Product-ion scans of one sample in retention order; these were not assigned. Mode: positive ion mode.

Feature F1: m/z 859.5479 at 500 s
```
859.540	1.00
857.453	0.02
471.336	0.02
433.331	0.03
407.250	0.03
336.257	0.02
313.272	0.03
273.228	0.02
169.028	0.09
```

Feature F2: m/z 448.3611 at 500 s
```
413.337	0.05
412.336	0.13
219.137	0.05
205.125	0.08
191.107	0.33
189.095	0.05
177.094	0.08
165.091	0.09
152.083	0.11
151.077	1.00
123.071	0.04
109.102	0.04
```

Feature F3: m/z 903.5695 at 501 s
```
903.566	1.00
901.974	0.01
823.544	0.02
482.135	0.01
471.349	0.03
470.344	0.03
470.298	0.01
469.249	0.02
455.316	0.02
453.202	0.02
385.174	0.01
321.274	0.01
292.231	0.02
229.148	0.01
133.090	0.01
```

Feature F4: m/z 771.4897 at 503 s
```
771.488	1.00
769.500	0.02
677.444	0.02
624.419	0.02
623.401	0.04
576.409	0.02
520.380	0.03
417.133	0.02
416.289	0.02
415.277	0.02
398.267	0.04
397.274	0.10
353.204	0.02
336.263	0.02
336.163	0.02
227.109	0.02
184.071	0.03
143.073	0.02
```

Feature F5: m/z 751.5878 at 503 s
```
455.311	0.29
376.294	0.24
375.290	0.97
359.289	0.20
358.277	0.22
357.280	1.00
340.273	0.14
339.266	0.32
323.268	0.10
321.256	0.10
320.226	0.10
319.226	0.42
249.185	0.11
221.155	0.10
195.135	0.09
161.133	0.13
149.130	0.10
135.119	0.15
```

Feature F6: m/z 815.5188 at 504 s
```
815.513	1.00
813.443	0.01
668.390	0.01
552.541	0.01
455.326	0.01
443.347	0.01
442.296	0.01
441.313	0.01
398.280	0.01
397.271	0.03
381.189	0.01
380.223	0.01
357.288	0.01
351.143	0.01
349.197	0.01
291.230	0.01
230.889	0.01
147.082	0.01
```

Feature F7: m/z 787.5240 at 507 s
```
787.517	0.24
785.465	1.00
450.262	0.14
449.258	0.45
431.247	0.11
413.230	0.04
184.074	0.16
```

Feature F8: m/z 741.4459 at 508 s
```
741.439	1.00
683.428	0.01
581.416	0.01
580.348	0.01
579.330	0.01
545.379	0.01
527.368	0.01
431.241	0.01
335.260	0.03
293.094	0.01
285.165	0.01
285.098	0.01
267.165	0.01
211.138	0.01
197.088	0.01
193.127	0.01
180.111	0.01
109.101	0.01
```

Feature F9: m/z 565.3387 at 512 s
```
565.333	1.00
545.332	0.01
526.241	0.01
508.328	0.02
507.327	0.10
495.228	0.01
479.225	0.02
335.195	0.01
317.174	0.01
291.085	0.01
216.106	0.01
213.078	0.01
202.044	0.01
193.123	0.01
170.059	0.01
165.092	0.01
149.135	0.01
141.014	0.01
```

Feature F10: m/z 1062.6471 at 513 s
```
1062.635	1.00
790.211	0.02
746.378	0.02
745.381	0.02
672.424	0.02
639.478	0.02
622.025	0.04
619.265	0.03
558.526	0.02
553.260	0.02
546.338	0.02
485.158	0.03
470.336	0.03
443.336	0.02
357.243	0.01
211.136	0.02
104.105	0.02
```

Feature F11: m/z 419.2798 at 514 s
```
419.277	1.00
357.235	0.05
356.286	0.02
340.222	0.05
339.221	0.15
321.220	0.04
321.179	0.02
293.134	0.06
257.231	0.03
232.097	0.02
177.090	0.02
175.147	0.02
161.130	0.02
138.094	0.02
136.078	0.02
127.041	0.02
121.065	0.02
98.988	0.03
```

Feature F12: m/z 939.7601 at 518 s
```
641.492	0.07
640.489	0.38
639.486	1.00
375.242	0.16
358.235	0.08
357.231	0.47
339.221	0.12
```

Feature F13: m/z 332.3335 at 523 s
```
332.331	0.53
241.274	0.22
240.268	1.00
119.086	0.04
91.056	0.51
```

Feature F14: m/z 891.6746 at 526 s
```
461.267	0.18
459.341	0.05
458.332	0.32
457.328	1.00
456.319	0.40
455.334	0.04
321.277	0.05
```

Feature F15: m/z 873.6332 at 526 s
```
871.599	0.08
870.580	0.14
870.510	0.05
457.328	0.12
437.192	0.06
422.270	0.06
421.273	0.22
418.335	0.10
417.342	0.12
400.328	0.05
314.279	0.19
313.275	1.00
208.107	0.06
201.055	0.14
184.045	0.06
183.043	0.91
155.018	0.10
137.060	0.10
```

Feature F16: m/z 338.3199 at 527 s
```
338.316	0.27
269.305	0.12
268.301	1.00
```

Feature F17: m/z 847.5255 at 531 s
```
847.519	1.00
845.489	0.05
844.489	0.05
569.304	0.10
519.291	0.14
485.361	0.04
393.185	0.04
314.277	0.05
313.273	0.10
155.070	0.12
138.072	0.04
```

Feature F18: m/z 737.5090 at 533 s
```
737.504	1.00
735.435	0.10
734.403	0.06
622.019	0.06
532.255	0.05
496.288	0.05
485.361	0.07
441.332	0.06
441.211	0.06
417.202	0.06
363.285	0.10
321.241	0.13
252.184	0.06
183.043	0.17
159.121	0.07
134.087	0.06
121.103	0.08
```

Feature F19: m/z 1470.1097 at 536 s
```
938.410	0.23
791.344	0.13
704.296	0.23
590.264	0.14
512.208	0.17
484.217	0.17
473.316	0.12
455.191	0.27
427.194	0.12
365.145	0.14
341.145	0.15
295.143	0.28
281.136	0.29
280.131	1.00
263.100	0.15
254.115	0.48
155.071	0.37
120.082	0.16
```

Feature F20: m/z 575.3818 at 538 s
```
575.377	1.00
531.336	0.01
519.375	0.01
518.384	0.02
517.370	0.10
435.261	0.01
353.230	0.01
339.218	0.01
321.234	0.02
124.080	0.01
```

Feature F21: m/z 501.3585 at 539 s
```
501.354	1.00
499.341	0.11
499.279	0.02
483.356	0.03
443.340	0.02
367.178	0.02
355.235	0.02
349.164	0.02
337.271	0.02
255.087	0.02
166.094	0.02
165.092	0.02
```

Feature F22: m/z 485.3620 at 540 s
```
485.360	1.00
322.282	0.11
321.278	0.47
165.092	0.02
```

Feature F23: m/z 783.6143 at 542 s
```
486.363	0.31
485.359	1.00
484.352	0.59
483.343	0.06
321.277	0.05
```

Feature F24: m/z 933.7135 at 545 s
```
637.461	0.08
636.459	0.39
635.455	1.00
373.226	0.12
356.219	0.05
355.216	0.27
337.206	0.05
```

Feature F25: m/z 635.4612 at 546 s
```
635.453	0.12
374.230	0.06
373.226	0.44
356.219	0.15
355.216	1.00
337.205	0.17
```

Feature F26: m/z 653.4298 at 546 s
```
653.428	0.10
391.201	0.12
375.184	0.13
374.191	0.13
373.189	0.56
372.190	0.26
371.189	1.00
355.178	0.13
353.173	0.14
299.118	0.14
297.101	0.08
289.098	0.11
273.081	0.11
271.088	0.13
217.050	0.10
215.061	0.39
203.024	0.09
185.014	0.08
```

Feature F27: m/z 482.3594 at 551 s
```
322.281	0.16
321.278	1.00
187.076	0.06
186.071	0.05
166.099	0.09
165.092	0.87
149.100	0.05
```

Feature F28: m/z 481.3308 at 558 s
```
481.328	0.24
321.277	0.33
318.249	0.06
317.250	0.23
205.124	0.09
166.096	0.15
165.092	1.00
137.095	0.07
```

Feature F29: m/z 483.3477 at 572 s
```
483.343	1.00
481.390	0.10
481.353	0.18
337.211	0.05
321.288	0.07
320.266	0.22
319.261	0.67
317.245	0.06
152.090	0.05
128.070	0.06
121.101	0.05
```

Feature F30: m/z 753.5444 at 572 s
```
733.517	0.08
717.521	0.08
622.009	0.05
611.457	0.11
610.448	0.29
608.424	0.10
594.442	0.10
593.437	0.52
592.440	1.00
590.412	0.08
425.348	0.06
205.121	0.05
177.031	0.08
168.101	0.09
165.092	0.06
151.076	0.08
```

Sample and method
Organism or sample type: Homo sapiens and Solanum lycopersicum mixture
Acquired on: maXis
Preparation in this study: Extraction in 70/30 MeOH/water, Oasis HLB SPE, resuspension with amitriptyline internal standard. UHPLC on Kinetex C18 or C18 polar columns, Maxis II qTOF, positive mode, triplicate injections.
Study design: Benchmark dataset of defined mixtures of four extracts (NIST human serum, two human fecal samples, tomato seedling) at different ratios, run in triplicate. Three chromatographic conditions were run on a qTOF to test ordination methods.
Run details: serum percent: 0; extract: 70/30 methanol/water, SPE Oasis HLB; material: mixture of human serum (NIST SRM 1950), human fecal extracts and tomato seedling extract
Project: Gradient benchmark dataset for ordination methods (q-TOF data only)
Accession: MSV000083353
